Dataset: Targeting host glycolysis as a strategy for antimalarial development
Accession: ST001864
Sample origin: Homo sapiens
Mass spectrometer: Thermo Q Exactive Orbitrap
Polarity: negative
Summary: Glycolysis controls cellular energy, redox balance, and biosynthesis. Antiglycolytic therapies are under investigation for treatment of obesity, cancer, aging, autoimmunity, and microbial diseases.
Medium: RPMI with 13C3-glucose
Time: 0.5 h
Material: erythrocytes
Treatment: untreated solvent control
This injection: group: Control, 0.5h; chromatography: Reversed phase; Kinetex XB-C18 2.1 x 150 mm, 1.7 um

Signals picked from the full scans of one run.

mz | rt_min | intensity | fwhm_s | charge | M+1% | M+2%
132.011 | 1.21 | 4.7e5 | 2 | - | - | -
230.046 | 1.21 | 3.0e5 | 2 | - | - | -
125.016 | 1.21 | 3.0e5 | 3 | - | - | -
190.042 | 1.21 | 2.9e5 | 2 | - | - | -
174.029 | 1.21 | 2.0e5 | 2 | - | - | -
134.046 | 1.21 | 1.8e5 | 3 | - | - | -
454.238 | 1.21 | 1.1e5 | 4 | - | - | -
200.032 | 1.21 | 7.9e4 | 5 | - | - | -
127.000 | 1.22 | 6.0e6 | 12 | - | - | -
60.016 | 1.22 | 6.0e6 | 13 | - | - | -
116.971 | 1.22 | 4.6e6 | 7 | - | - | -
374.245 | 1.22 | 3.4e6 | 3 | 1 | 21 | -
221.121 | 1.22 | 2.6e6 | 5 | 1 | 8 | -
434.266 | 1.22 | 2.1e6 | 3 | 1 | 23 | -
61.016 | 1.22 | 1.5e6 | 16 | 1 | 3 | -
420.250 | 1.22 | 8.5e5 | 3 | 1 | 27 | -
131.081 | 1.22 | 7.6e5 | 14 | - | - | -
410.221 | 1.22 | 6.8e5 | 3 | - | - | -
173.103 | 1.22 | 5.9e5 | 15 | - | - | -
353.049 | 1.22 | 5.3e5 | 3 | - | - | -
209.004 | 1.22 | 4.4e5 | 12 | - | - | -
394.929 | 1.22 | 3.7e5 | 9 | - | - | -
410.903 | 1.22 | 2.9e5 | 10 | - | - | -
198.975 | 1.22 | 2.5e5 | 10 | - | - | -
612.344 | 1.22 | 2.2e5 | 3 | - | - | -
207.105 | 1.22 | 2.2e5 | 3 | - | - | -
299.099 | 1.22 | 2.1e5 | 4 | - | - | -
412.218 | 1.22 | 1.7e5 | 2 | - | - | -
370.885 | 1.22 | 1.7e5 | 7 | - | - | -
275.054 | 1.22 | 1.7e5 | 3 | - | - | -
136.039 | 1.22 | 1.5e5 | 15 | - | - | -
280.978 | 1.22 | 1.5e5 | 9 | - | - | -
211.127 | 1.22 | 1.4e5 | 3 | - | - | -
388.856 | 1.22 | 1.3e5 | 7 | - | - | -
372.882 | 1.22 | 1.2e5 | 7 | - | - | -
144.044 | 1.22 | 1.1e5 | 5 | - | - | -
486.961 | 1.22 | 1.0e5 | 13 | - | - | -
166.050 | 1.22 | 9.9e4 | 3 | - | - | -
239.059 | 1.22 | 9.4e4 | 3 | - | - | -
470.859 | 1.22 | 8.9e4 | 7 | - | - | -
300.908 | 1.22 | 8.9e4 | 6 | - | - | -
306.853 | 1.22 | 8.6e4 | 7 | - | - | -
150.055 | 1.22 | 8.5e4 | 5 | - | - | -
222.120 | 1.22 | 8.5e4 | 3 | - | - | -
274.866 | 1.22 | 7.9e4 | 3 | - | - | -
382.911 | 1.22 | 7.8e4 | 5 | - | - | -
452.888 | 1.22 | 7.1e4 | 5 | - | - | -
156.995 | 1.22 | 7.0e4 | 11 | - | - | -
348.838 | 1.22 | 6.9e4 | 3 | - | - | -
231.062 | 1.22 | 6.9e4 | 8 | - | - | -
390.240 | 1.22 | 6.8e4 | 3 | - | - | -
428.874 | 1.22 | 6.3e4 | 9 | - | - | -
189.040 | 1.22 | 6.1e4 | 8 | - | - | -
402.833 | 1.22 | 6.1e4 | 5 | - | - | -
247.037 | 1.22 | 6.0e4 | 7 | - | - | -
356.908 | 1.22 | 5.1e4 | 8 | - | - | -
215.043 | 1.22 | 4.9e4 | 6 | - | - | -
142.974 | 1.23 | 2.6e6 | 14 | - | - | -
164.071 | 1.23 | 5.1e5 | 7 | - | - | -
312.926 | 1.23 | 4.2e5 | 10 | - | - | -
306.981 | 1.23 | 3.3e5 | 13 | - | - | -
296.952 | 1.23 | 3.3e5 | 9 | - | - | -
145.097 | 1.23 | 2.3e5 | 13 | - | - | -
328.900 | 1.23 | 2.0e5 | 10 | - | - | -
291.007 | 1.23 | 1.9e5 | 8 | - | - | -
492.906 | 1.23 | 1.8e5 | 9 | - | - | -
388.984 | 1.23 | 1.7e5 | 13 | - | - | -
378.955 | 1.23 | 1.6e5 | 9 | - | - | -
396.888 | 1.23 | 1.6e5 | 8 | - | - | -
230.923 | 1.23 | 1.6e5 | 10 | - | - | -
314.924 | 1.23 | 1.6e5 | 10 | - | - | -
412.901 | 1.23 | 1.6e5 | 9 | - | - | -
338.929 | 1.23 | 1.4e5 | 13 | - | - | -
154.927 | 1.23 | 1.2e5 | 7 | - | - | -
216.946 | 1.23 | 1.1e5 | 10 | - | - | -
426.877 | 1.23 | 1.0e5 | 11 | - | - | -
478.891 | 1.23 | 1.0e5 | 7 | - | - | -
170.901 | 1.23 | 9.5e4 | 8 | - | - | -
330.898 | 1.23 | 9.1e4 | 11 | - | - | -
574.909 | 1.23 | 7.7e4 | 9 | - | - | -
468.862 | 1.23 | 7.4e4 | 9 | - | - | -
207.050 | 1.23 | 7.2e4 | 14 | - | - | -
550.865 | 1.23 | 5.5e4 | 5 | - | - | -
357.050 | 1.23 | 5.4e4 | 13 | - | - | -
127.995 | 1.23 | 5.1e4 | 11 | - | - | -
508.880 | 1.25 | 1.2e5 | 10 | - | - | -
284.934 | 1.25 | 5.3e4 | 5 | - | - | -
216.907 | 1.25 | 4.6e4 | 4 | - | - | -
141.016 | 1.26 | 2.4e7 | 14 | 1 | 5 | 1
223.019 | 1.26 | 1.3e6 | 13 | 1 | 6 | -
238.994 | 1.26 | 1.2e6 | 13 | 1 | 9 | -
320.997 | 1.26 | 1.0e6 | 13 | - | - | -
305.023 | 1.26 | 5.2e5 | 13 | 1 | 8 | -
254.968 | 1.26 | 4.9e5 | 13 | - | - | -
403.000 | 1.26 | 4.1e5 | 13 | - | - | -
322.955 | 1.26 | 3.2e5 | 13 | - | - | -
178.972 | 1.26 | 2.5e5 | 15 | - | - | -
404.958 | 1.26 | 2.5e5 | 13 | - | - | -
420.932 | 1.26 | 2.0e5 | 13 | - | - | -
396.926 | 1.26 | 1.6e5 | 11 | - | - | -
338.969 | 1.26 | 1.6e5 | 13 | - | - | -
240.952 | 1.26 | 1.5e5 | 13 | - | - | -
387.026 | 1.26 | 1.4e5 | 7 | - | - | -
298.950 | 1.26 | 1.3e5 | 10 | - | - | -
476.932 | 1.26 | 1.3e5 | 10 | - | - | -
590.884 | 1.26 | 1.2e5 | 6 | - | - | -
354.943 | 1.26 | 1.1e5 | 13 | - | - | -
314.906 | 1.26 | 1.1e5 | 11 | - | - | -
494.903 | 1.26 | 1.1e5 | 10 | - | - | -
337.974 | 1.26 | 1.1e5 | 12 | - | - | -
158.994 | 1.26 | 1.0e5 | 13 | - | - | -
502.935 | 1.26 | 1.0e5 | 13 | - | - | -
224.076 | 1.26 | 1.0e5 | 17 | - | - | -
420.971 | 1.26 | 9.7e4 | 13 | - | - | -
510.877 | 1.26 | 8.8e4 | 9 | - | - | -
298.931 | 1.26 | 8.4e4 | 11 | - | - | -
380.953 | 1.26 | 7.3e4 | 7 | - | - | -
584.938 | 1.26 | 7.1e4 | 9 | - | - | -
576.907 | 1.26 | 6.5e4 | 3 | - | - | -
566.839 | 1.26 | 6.3e4 | 5 | - | - | -
518.949 | 1.26 | 6.2e4 | 9 | - | - | -
480.888 | 1.26 | 5.6e4 | 4 | - | - | -
164.956 | 1.26 | 5.6e4 | 11 | - | - | -
290.861 | 1.26 | 5.0e4 | 7 | - | - | -
592.881 | 1.26 | 4.9e4 | 6 | - | - | -
672.886 | 1.26 | 4.7e4 | 3 | - | - | -
460.959 | 1.26 | 4.1e4 | 5 | - | - | -
324.953 | 1.28 | 3.9e4 | 8 | - | - | -
106.040 | 1.30 | 2.5e5 | 17 | - | - | -
120.055 | 1.30 | 5.2e4 | 9 | - | - | -
136.943 | 1.30 | 4.6e4 | 5 | - | - | -
368.893 | 1.30 | 4.5e4 | 5 | - | - | -
174.107 | 1.30 | 4.4e4 | 9 | - | - | -
216.928 | 1.30 | 2.9e4 | 9 | - | - | -
352.919 | 1.31 | 4.2e4 | 6 | - | - | -
152.917 | 1.32 | 4.2e4 | 5 | - | - | -
270.916 | 1.32 | 3.0e4 | 5 | - | - | -
117.074 | 1.32 | 2.5e4 | 3 | - | - | -
194.946 | 1.33 | 1.8e5 | 15 | - | - | -
176.980 | 1.33 | 1.8e5 | 5 | - | - | -
141.010 | 1.33 | 1.4e5 | 9 | - | - | -
259.073 | 1.33 | 1.0e5 | 11 | - | - | -
322.000 | 1.33 | 1.0e5 | 12 | - | - | -
275.047 | 1.33 | 8.9e4 | 11 | - | - | -
141.023 | 1.33 | 6.1e4 | 10 | - | - | -
353.948 | 1.33 | 5.6e4 | 9 | - | - | -
330.880 | 1.33 | 5.1e4 | 9 | - | - | -
123.055 | 1.33 | 5.0e4 | 10 | - | - | -
203.082 | 1.33 | 4.8e4 | 10 | - | - | -
276.949 | 1.33 | 4.2e4 | 9 | - | - | -
494.885 | 1.33 | 2.8e4 | 3 | - | - | -
82.028 | 1.34 | 1.9e5 | 18 | - | - | -
412.883 | 1.34 | 4.4e4 | 5 | - | - | -
362.948 | 1.34 | 4.1e4 | 6 | - | - | -
366.990 | 1.34 | 3.7e4 | 9 | - | - | -
156.990 | 1.36 | 1.3e7 | 14 | 1 | 5 | 7
160.988 | 1.36 | 2.7e5 | 6 | - | - | -
500.977 | 1.36 | 1.9e5 | 10 | - | - | -
141.010 | 1.36 | 1.5e5 | 5 | - | - | -
85.039 | 1.36 | 1.0e5 | 18 | - | - | -
485.003 | 1.36 | 8.3e4 | 12 | - | - | -
240.992 | 1.36 | 7.7e4 | 13 | - | - | -
473.307 | 1.36 | 6.0e4 | 9 | - | - | -
142.995 | 1.36 | 5.7e4 | 8 | - | - | -
263.012 | 1.36 | 5.5e4 | 6 | - | - | -
252.039 | 1.36 | 4.5e4 | 5 | - | - | -
280.945 | 1.36 | 4.4e4 | 5 | - | - | -
255.971 | 1.36 | 3.7e4 | 8 | - | - | -
160.060 | 1.36 | 2.6e4 | 10 | - | - | -
120.019 | 1.36 | 2.5e4 | 5 | - | - | -
336.971 | 1.37 | 1.0e6 | 13 | - | - | -
418.974 | 1.37 | 6.4e5 | 13 | 1 | 12 | -
434.948 | 1.37 | 5.9e5 | 11 | 1 | 10 | 18
352.945 | 1.37 | 5.0e5 | 13 | - | - | -
283.028 | 1.37 | 3.9e5 | 10 | 1 | 16 | 15
516.951 | 1.37 | 3.0e5 | 11 | - | - | -
532.925 | 1.37 | 2.2e5 | 5 | - | - | -
450.922 | 1.37 | 2.1e5 | 11 | - | - | -
176.962 | 1.37 | 1.7e5 | 7 | - | - | -
213.085 | 1.37 | 1.7e5 | 12 | - | - | -
381.006 | 1.37 | 1.7e5 | 6 | 1 | 25 | 22
294.960 | 1.37 | 1.6e5 | 5 | - | - | -
376.963 | 1.37 | 1.6e5 | 5 | - | - | -
392.937 | 1.37 | 1.5e5 | 5 | - | - | -
598.954 | 1.37 | 1.4e5 | 4 | - | - | -
614.928 | 1.37 | 1.4e5 | 4 | - | - | -
278.986 | 1.37 | 1.3e5 | 6 | - | - | -
196.982 | 1.37 | 1.3e5 | 7 | - | - | -
396.979 | 1.37 | 1.3e5 | 6 | - | - | -
478.982 | 1.37 | 1.3e5 | 5 | - | - | -
181.008 | 1.37 | 1.3e5 | 7 | - | - | -
255.107 | 1.37 | 1.2e5 | 12 | - | - | -
474.940 | 1.37 | 1.1e5 | 5 | - | - | -
236.065 | 1.37 | 1.1e5 | 6 | - | - | -
463.009 | 1.37 | 1.1e5 | 5 | - | - | -
229.059 | 1.37 | 1.0e5 | 12 | - | - | -
582.980 | 1.37 | 9.1e4 | 4 | - | - | -
360.990 | 1.37 | 8.3e4 | 5 | - | - | -
458.966 | 1.37 | 7.7e4 | 3 | - | - | -
365.031 | 1.37 | 7.6e4 | 5 | - | - | -
310.934 | 1.37 | 7.3e4 | 6 | - | - | -
271.081 | 1.37 | 6.9e4 | 9 | - | - | -
490.914 | 1.37 | 6.9e4 | 4 | - | - | -
227.101 | 1.37 | 6.6e4 | 9 | - | - | -
162.946 | 1.37 | 6.5e4 | 7 | - | - | -
548.898 | 1.37 | 6.2e4 | 7 | - | - | -
630.902 | 1.37 | 6.1e4 | 7 | - | - | -
696.931 | 1.37 | 6.0e4 | 3 | - | - | -
408.911 | 1.37 | 5.9e4 | 5 | - | - | -
534.923 | 1.37 | 5.9e4 | 6 | - | - | -
494.956 | 1.37 | 5.7e4 | 5 | - | - | -
600.913 | 1.37 | 5.5e4 | 8 | - | - | -
452.920 | 1.37 | 5.3e4 | 9 | - | - | -
396.908 | 1.37 | 4.9e4 | 9 | - | - | -
378.922 | 1.37 | 4.9e4 | 5 | - | - | -
464.967 | 1.37 | 4.3e4 | 3 | - | - | -
212.957 | 1.37 | 4.3e4 | 4 | - | - | -
460.925 | 1.37 | 4.2e4 | 3 | - | - | -
576.959 | 1.37 | 4.1e4 | 4 | - | - | -
560.986 | 1.37 | 4.0e4 | 3 | - | - | -
480.981 | 1.37 | 3.9e4 | 3 | - | - | -
360.932 | 1.37 | 3.9e4 | 3 | - | - | -
243.075 | 1.37 | 3.8e4 | 3 | - | - | -
448.993 | 1.37 | 3.6e4 | 3 | - | - | -
264.971 | 1.37 | 2.9e4 | 7 | - | - | -
154.061 | 1.38 | 1.1e6 | 13 | 1 | 7 | -
99.005 | 1.38 | 3.7e5 | 10 | - | - | -
114.979 | 1.38 | 2.4e5 | 9 | - | - | -
158.969 | 1.38 | 1.3e5 | 7 | - | - | -
278.929 | 1.38 | 7.6e4 | 4 | - | - | -
146.972 | 1.38 | 7.6e4 | 7 | - | - | -
246.020 | 1.38 | 5.0e4 | 8 | - | - | -
262.955 | 1.38 | 4.8e4 | 4 | - | - | -
382.964 | 1.38 | 3.3e4 | 5 | - | - | -
176.043 | 1.38 | 3.1e4 | 5 | - | - | -
299.002 | 1.39 | 3.1e5 | 9 | 1 | 17 | 20
161.099 | 1.39 | 1.6e5 | 15 | - | - | -
128.995 | 1.39 | 6.0e4 | 7 | - | - | -
84.989 | 1.39 | 4.4e4 | 11 | - | - | -
142.065 | 1.39 | 4.3e4 | 7 | - | - | -
294.903 | 1.39 | 3.6e4 | 3 | - | - | -
100.963 | 1.39 | 3.4e4 | 8 | - | - | -
262.069 | 1.39 | 2.6e4 | 4 | - | - | -
186.055 | 1.39 | 2.6e4 | 6 | - | - | -
338.995 | 1.39 | 2.5e4 | 5 | - | - | -
332.953 | 1.39 | 2.5e4 | 6 | - | - | -
354.969 | 1.39 | 2.2e4 | 4 | - | - | -
116.977 | 1.39 | 1.9e4 | 4 | - | - | -
115.919 | 1.40 | 7.7e5 | 6 | - | - | -
130.943 | 1.40 | 2.3e5 | 4 | - | - | -
116.919 | 1.40 | 9.4e4 | 6 | - | - | -
269.013 | 1.40 | 9.2e4 | 12 | - | - | -
284.987 | 1.40 | 8.0e4 | 8 | - | - | -
100.932 | 1.40 | 3.9e4 | 6 | - | - | -
278.043 | 1.40 | 3.6e4 | 5 | - | - | -
201.014 | 1.40 | 3.5e4 | 3 | - | - | -
113.925 | 1.40 | 3.5e4 | 6 | - | - | -
271.001 | 1.40 | 3.1e4 | 3 | - | - | -
173.030 | 1.40 | 2.5e4 | 4 | - | - | -
130.081 | 1.40 | 2.5e4 | 5 | - | - | -
131.943 | 1.40 | 2.4e4 | 4 | - | - | -
152.917 | 1.40 | 2.4e4 | 4 | - | - | -
274.958 | 1.40 | 2.3e4 | 4 | - | - | -
318.974 | 1.40 | 2.3e4 | 9 | - | - | -
116.958 | 1.40 | 2.2e4 | 30 | - | - | -
346.056 | 1.40 | 1.8e4 | 9 | - | - | -
180.066 | 1.41 | 5.0e5 | 5 | 1 | 10 | -
176.980 | 1.41 | 2.4e5 | 6 | 1 | 12 | 42
188.009 | 1.41 | 1.3e5 | 8 | 1 | 18 | -
132.922 | 1.41 | 6.7e4 | 7 | - | - | -
241.018 | 1.41 | 5.6e4 | 8 | - | - | -
162.964 | 1.41 | 5.1e4 | 4 | - | - | -
256.991 | 1.41 | 4.1e4 | 6 | - | - | -
211.929 | 1.41 | 3.6e4 | 6 | - | - | -
236.052 | 1.41 | 3.5e4 | 4 | - | - | -
354.102 | 1.41 | 2.3e4 | 4 | - | - | -
248.054 | 1.41 | 2.2e4 | 4 | - | - | -
164.961 | 1.41 | 2.2e4 | 6 | - | - | -
184.009 | 1.41 | 2.1e4 | 15 | - | - | -
130.090 | 1.41 | 1.9e4 | 5 | - | - | -
383.030 | 1.41 | 1.7e4 | 7 | - | - | -
187.009 | 1.43 | 1.3e6 | 8 | - | - | -
189.007 | 1.43 | 1.8e5 | 7 | - | - | -
172.993 | 1.43 | 1.4e5 | 7 | - | - | -
178.959 | 1.43 | 1.3e5 | 9 | 1 | 11 | -
238.981 | 1.43 | 8.1e4 | 9 | - | - | -
329.021 | 1.43 | 6.0e4 | 6 | - | - | -
276.937 | 1.43 | 4.9e4 | 9 | - | - | -
134.969 | 1.43 | 4.2e4 | 7 | - | - | -
260.963 | 1.43 | 3.8e4 | 5 | - | - | -
441.014 | 1.43 | 2.8e4 | 5 | - | - | -
130.091 | 1.43 | 2.7e4 | 5 | - | - | -
370.076 | 1.43 | 2.6e4 | 4 | - | - | -
224.965 | 1.43 | 1.9e4 | 5 | - | - | -
281.092 | 1.43 | 1.9e4 | 11 | - | - | -
425.040 | 1.43 | 1.7e4 | 5 | - | - | -
220.970 | 1.43 | 1.7e4 | 7 | - | - | -
164.943 | 1.43 | 1.6e4 | 6 | - | - | -
399.004 | 1.43 | 1.5e4 | 7 | - | - | -
136.966 | 1.43 | 1.4e4 | 4 | - | - | -
254.997 | 1.43 | 1.4e4 | 4 | - | - | -
201.025 | 1.44 | 7.2e6 | 14 | 1 | 10 | 14
159.014 | 1.44 | 6.3e5 | 17 | 1 | 3 | 12
272.099 | 1.44 | 1.9e5 | 5 | - | - | -
343.037 | 1.44 | 1.8e5 | 9 | 1 | 32 | 25
160.934 | 1.44 | 1.2e5 | 13 | - | - | -
144.998 | 1.44 | 1.1e5 | 9 | - | - | -
301.026 | 1.44 | 1.0e5 | 9 | 1 | 26 | 34
117.003 | 1.44 | 8.9e4 | 19 | - | - | -
160.015 | 1.44 | 7.6e4 | 17 | - | - | -
258.083 | 1.44 | 5.3e4 | 4 | - | - | -
157.034 | 1.44 | 4.4e4 | 14 | - | - | -
287.011 | 1.44 | 3.4e4 | 8 | - | - | -
222.976 | 1.44 | 2.6e4 | 16 | - | - | -
320.972 | 1.44 | 2.5e4 | 7 | - | - | -
237.992 | 1.44 | 2.3e4 | 14 | - | - | -
210.931 | 1.44 | 2.1e4 | 7 | - | - | -
262.921 | 1.44 | 2.1e4 | 3 | - | - | -
331.019 | 1.44 | 1.7e4 | 4 | - | - | -
116.078 | 1.44 | 1.5e4 | 7 | - | - | -
154.914 | 1.44 | 1.4e4 | 7 | - | - | -
94.979 | 1.45 | 1.6e6 | 6 | - | - | -
236.992 | 1.45 | 1.4e5 | 19 | - | - | -
335.975 | 1.45 | 3.0e4 | 17 | - | - | -
78.984 | 1.46 | 4.2e6 | 6 | - | - | -
159.938 | 1.46 | 5.4e4 | 13 | - | - | -
238.989 | 1.46 | 1.8e4 | 22 | - | - | -
74.992 | 1.46 | 1.5e4 | 6 | - | - | -
150.888 | 1.47 | 2.0e4 | 7 | - | - | -
116.931 | 1.47 | 1.3e4 | 6 | - | - | -
117.995 | 1.49 | 1.9e5 | 3 | - | - | -
175.017 | 1.49 | 1.5e4 | 5 | - | - | -
198.931 | 1.49 | 1.4e4 | 4 | - | - | -
254.809 | 1.49 | 1.4e4 | 3 | - | - | -
363.009 | 1.49 | 1.2e4 | 4 | - | - | -
78.984 | 1.50 | 6.1e6 | 5 | 1 | 1 | 5
94.979 | 1.50 | 5.6e6 | 3 | 1 | 1 | 4
63.961 | 1.50 | 2.2e6 | 9 | - | - | -
178.910 | 1.50 | 6.0e5 | 5 | - | - | -
220.997 | 1.50 | 3.1e5 | 9 | 1 | 10 | 13
96.959 | 1.50 | 3.0e5 | 5 | - | - | -
158.938 | 1.50 | 2.5e5 | 13 | - | - | -
216.853 | 1.50 | 1.9e5 | 8 | - | - | -
79.956 | 1.50 | 1.7e5 | 5 | - | - | -
65.957 | 1.50 | 1.2e5 | 9 | - | - | -
80.964 | 1.50 | 1.1e5 | 5 | - | - | -
240.969 | 1.50 | 9.0e4 | 4 | - | - | -
206.981 | 1.50 | 7.8e4 | 8 | - | - | -
180.960 | 1.50 | 7.0e4 | 9 | - | - | -
179.910 | 1.50 | 6.5e4 | 5 | - | - | -
174.001 | 1.50 | 5.8e4 | 9 | - | - | -
196.934 | 1.50 | 5.6e4 | 10 | - | - | -
95.979 | 1.50 | 4.7e4 | 5 | - | - | -
79.984 | 1.50 | 4.4e4 | 9 | - | - | -
260.942 | 1.50 | 4.4e4 | 4 | - | - | -
121.990 | 1.50 | 3.9e4 | 4 | - | - | -
255.945 | 1.50 | 3.2e4 | 6 | - | - | -
256.964 | 1.50 | 2.6e4 | 4 | - | - | -
135.970 | 1.50 | 2.4e4 | 7 | - | - | -
303.000 | 1.50 | 2.0e4 | 8 | - | - | -
118.991 | 1.50 | 1.8e4 | 5 | - | - | -
64.960 | 1.50 | 1.8e4 | 5 | - | - | -
110.974 | 1.50 | 1.8e4 | 4 | - | - | -
93.995 | 1.50 | 1.5e4 | 4 | - | - | -
134.951 | 1.50 | 1.5e4 | 7 | - | - | -
179.882 | 1.50 | 1.5e4 | 5 | - | - | -
167.996 | 1.50 | 1.3e4 | 4 | - | - | -
226.953 | 1.50 | 1.2e4 | 3 | - | - | -
159.985 | 1.50 | 1.2e4 | 5 | - | - | -
93.971 | 1.51 | 9.0e4 | 5 | - | - | -
194.905 | 1.51 | 7.9e4 | 5 | - | - | -
109.990 | 1.51 | 7.7e4 | 5 | - | - | -
95.951 | 1.51 | 7.0e4 | 4 | - | - | -
163.887 | 1.51 | 6.8e4 | 5 | - | - | -
99.924 | 1.51 | 6.7e4 | 13 | - | - | -
125.961 | 1.51 | 6.1e4 | 4 | - | - | -
119.975 | 1.51 | 5.3e4 | 4 | - | - | -
136.006 | 1.51 | 4.9e4 | 4 | - | - | -
210.900 | 1.51 | 4.8e4 | 5 | - | - | -
217.853 | 1.51 | 4.1e4 | 8 | - | - | -
125.949 | 1.51 | 3.5e4 | 4 | - | - | -
112.954 | 1.51 | 3.5e4 | 6 | - | - | -
118.977 | 1.51 | 3.1e4 | 10 | - | - | -
152.001 | 1.51 | 3.0e4 | 7 | - | - | -
176.916 | 1.51 | 2.9e4 | 4 | - | - | -
254.948 | 1.51 | 2.4e4 | 5 | - | - | -
114.948 | 1.51 | 2.4e4 | 7 | - | - | -
180.906 | 1.51 | 2.3e4 | 4 | - | - | -
198.944 | 1.51 | 2.2e4 | 8 | - | - | -
214.859 | 1.51 | 2.2e4 | 7 | - | - | -
198.958 | 1.51 | 2.0e4 | 3 | - | - | -
134.895 | 1.51 | 1.6e4 | 22 | - | - | -
149.985 | 1.51 | 1.5e4 | 3 | - | - | -
156.943 | 1.52 | 1.7e4 | 10 | - | - | -
238.912 | 1.52 | 1.6e4 | 9 | - | - | -
60.987 | 1.52 | 1.6e4 | 7 | - | - | -
334.977 | 1.52 | 1.6e4 | 16 | - | - | -
258.940 | 1.52 | 1.5e4 | 14 | - | - | -
116.927 | 1.54 | 2.1e6 | 25 | - | - | -
163.039 | 1.54 | 1.3e4 | 13 | - | - | -
